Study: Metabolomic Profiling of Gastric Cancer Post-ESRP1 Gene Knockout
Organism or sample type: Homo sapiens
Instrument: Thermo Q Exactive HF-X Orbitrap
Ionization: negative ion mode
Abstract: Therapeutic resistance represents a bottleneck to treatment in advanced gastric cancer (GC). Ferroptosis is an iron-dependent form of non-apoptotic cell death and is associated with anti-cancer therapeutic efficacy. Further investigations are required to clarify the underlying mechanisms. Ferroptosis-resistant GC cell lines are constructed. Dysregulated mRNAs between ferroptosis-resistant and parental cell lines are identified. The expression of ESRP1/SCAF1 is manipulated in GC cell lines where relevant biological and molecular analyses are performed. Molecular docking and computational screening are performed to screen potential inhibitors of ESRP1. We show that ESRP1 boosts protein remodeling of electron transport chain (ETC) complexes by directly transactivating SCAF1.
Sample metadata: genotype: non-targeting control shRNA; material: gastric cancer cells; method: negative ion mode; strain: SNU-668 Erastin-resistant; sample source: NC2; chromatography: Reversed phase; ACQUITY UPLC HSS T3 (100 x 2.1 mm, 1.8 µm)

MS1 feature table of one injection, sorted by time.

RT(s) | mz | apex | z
416 | 99.0189 | 3.4e5 | -
416 | 288.8583 | 2.9e5 | -
416 | 145.9226 | 8.6e5 | -
416 | 115.9150 | 4.7e5 | -
416 | 171.8307 | 4.1e5 | -
416 | 159.8778 | 3.3e5 | -
416 | 226.9625 | 3.2e5 | -
416 | 516.6075 | 2.8e5 | -
417 | 119.0339 | 3.2e5 | -
417 | 187.9775 | 4.8e5 | -
417 | 170.8539 | 3.1e5 | -
417 | 621.5542 | 3.0e5 | -
418 | 764.5227 | 5.0e5 | -
418 | 341.1785 | 3.6e5 | -
418 | 140.8715 | 2.9e5 | -
418 | 132.8992 | 2.6e6 | -
418 | 118.9232 | 8.8e5 | -
418 | 169.8332 | 7.2e5 | -
418 | 423.7895 | 4.2e5 | -
418 | 180.9722 | 3.9e5 | -
418 | 586.6198 | 3.5e5 | -
418 | 439.7636 | 3.3e5 | -
418 | 181.8887 | 3.2e5 | -
418 | 207.0504 | 3.0e5 | -
418 | 91.0193 | 2.9e5 | -
418 | 544.6351 | 2.8e5 | -
419 | 746.5120 | 1.1e6 | 1
419 | 100.9511 | 3.0e5 | -
419 | 489.6628 | 3.9e5 | -
419 | 323.8104 | 3.2e5 | -
419 | 381.8054 | 2.9e5 | -
420 | 240.7928 | 3.0e5 | -
420 | 437.7661 | 2.9e5 | -
420 | 346.8442 | 2.8e5 | -
420 | 136.8621 | 1.0e6 | -
420 | 134.8962 | 9.0e5 | -
420 | 179.8916 | 8.0e5 | -
420 | 135.9015 | 3.3e5 | -
420 | 635.5305 | 3.2e5 | -
420 | 199.7533 | 3.1e5 | -
420 | 100.9136 | 3.0e5 | -
421 | 514.6842 | 4.4e5 | -
421 | 386.7146 | 3.1e5 | -
421 | 608.5116 | 2.9e5 | -
422 | 126.9213 | 6.4e5 | -
422 | 715.5102 | 3.4e5 | -
422 | 83.9741 | 3.2e5 | -
422 | 311.9743 | 3.8e5 | -
423 | 454.7291 | 7.1e5 | -
423 | 146.9587 | 8.2e5 | -
423 | 740.5229 | 7.2e5 | 1
423 | 714.5068 | 6.6e5 | -
424 | 98.9480 | 3.6e5 | -
424 | 99.0189 | 2.9e5 | -
424 | 263.7719 | 2.8e5 | -
424 | 101.9231 | 4.1e5 | -
424 | 226.9624 | 3.8e5 | -
424 | 161.9127 | 2.8e6 | -
424 | 158.9386 | 1.1e6 | -
424 | 748.5277 | 1.1e6 | 1
424 | 115.9241 | 4.3e5 | -
424 | 487.3044 | 3.4e5 | -
424 | 359.0746 | 3.0e5 | -
424 | 362.7012 | 2.8e5 | -
425 | 132.8992 | 2.9e6 | -
425 | 200.8582 | 1.5e6 | -
425 | 780.4685 | 3.7e5 | -
425 | 259.9007 | 3.4e5 | -
425 | 134.0461 | 3.4e5 | -
425 | 231.9312 | 3.3e5 | -
425 | 428.7179 | 2.9e5 | -
425 | 169.8626 | 2.3e6 | -
425 | 722.5116 | 1.9e6 | 1
425 | 128.9585 | 1.4e6 | -
425 | 171.8597 | 1.3e6 | -
425 | 158.9821 | 6.3e5 | -
425 | 97.9302 | 6.3e5 | -
425 | 257.8184 | 4.2e5 | -
425 | 134.8988 | 3.7e5 | -
426 | 134.8963 | 1.1e6 | -
426 | 119.9691 | 5.3e5 | -
426 | 134.8995 | 4.1e5 | -
426 | 255.8217 | 4.1e5 | -
426 | 286.8612 | 3.3e5 | -
426 | 120.9429 | 3.2e5 | -
426 | 498.2256 | 3.2e5 | -
426 | 170.8628 | 2.8e5 | -
426 | 258.9005 | 1.2e6 | -
426 | 136.8620 | 9.8e5 | -
427 | 100.9248 | 1.2e6 | -
427 | 115.8959 | 1.1e6 | -
427 | 131.9146 | 6.7e5 | -
427 | 115.9245 | 5.2e5 | -
427 | 248.9214 | 5.2e5 | -
427 | 201.8582 | 3.3e5 | -
427 | 345.7385 | 2.9e5 | -
427 | 167.8359 | 7.2e5 | -
427 | 145.9487 | 7.0e5 | -
427 | 244.9528 | 4.0e5 | -
427 | 481.7478 | 3.9e5 | -
